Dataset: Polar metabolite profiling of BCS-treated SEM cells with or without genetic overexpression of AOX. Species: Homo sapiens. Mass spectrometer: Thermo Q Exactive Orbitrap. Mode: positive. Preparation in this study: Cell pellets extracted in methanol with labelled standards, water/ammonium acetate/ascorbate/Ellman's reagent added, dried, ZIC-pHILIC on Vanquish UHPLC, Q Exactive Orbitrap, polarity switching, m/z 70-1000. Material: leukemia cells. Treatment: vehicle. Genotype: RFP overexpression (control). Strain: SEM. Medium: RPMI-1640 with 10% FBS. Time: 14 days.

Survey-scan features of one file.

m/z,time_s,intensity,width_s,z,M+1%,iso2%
393.157,125,3.8e5,6,-,-,-
220.132,125,2.9e5,9,-,-,-
211.132,125,2.7e5,18,-,-,-
696.429,125,2.7e5,6,-,-,-
397.303,125,2.5e5,7,-,-,-
373.059,125,2.4e5,6,-,-,-
298.184,125,2.1e5,7,-,-,-
510.390,125,2.0e5,7,-,-,-
307.110,125,2.0e5,6,-,-,-
169.085,125,2.0e5,15,-,-,-
207.137,125,1.9e5,12,-,-,-
210.148,125,1.9e5,10,-,-,-
974.738,125,1.7e5,18,-,-,-
536.164,125,1.5e5,16,-,-,-
606.367,125,1.5e5,6,-,-,-
169.122,125,1.3e5,9,-,-,-
281.194,126,5.4e5,9,-,-,-
258.205,126,4.7e5,10,-,-,-
252.059,126,3.2e5,9,-,-,-
155.106,126,2.9e5,27,-,-,-
288.216,126,2.4e5,10,-,-,-
186.148,126,2.0e5,10,-,-,-
251.163,126,1.9e5,18,-,-,-
223.117,128,3.1e5,6,-,-,-
274.200,128,2.8e5,7,-,-,-
191.127,128,2.7e5,6,-,-,-
253.104,128,2.4e5,111,-,-,-
230.117,128,2.2e5,7,-,-,-
286.200,128,2.2e5,21,-,-,-
230.138,128,1.5e5,18,-,-,-
164.143,128,1.2e5,10,-,-,-
274.273,129,4.4e5,12,-,-,-
183.101,129,4.4e5,10,-,-,-
240.143,129,2.9e5,6,-,-,-
199.169,129,2.6e5,9,-,-,-
371.324,129,2.4e5,9,-,-,-
257.222,129,2.3e5,15,-,-,-
174.112,129,2.0e5,6,-,-,-
236.148,129,2.0e5,12,-,-,-
286.211,129,1.9e5,6,-,-,-
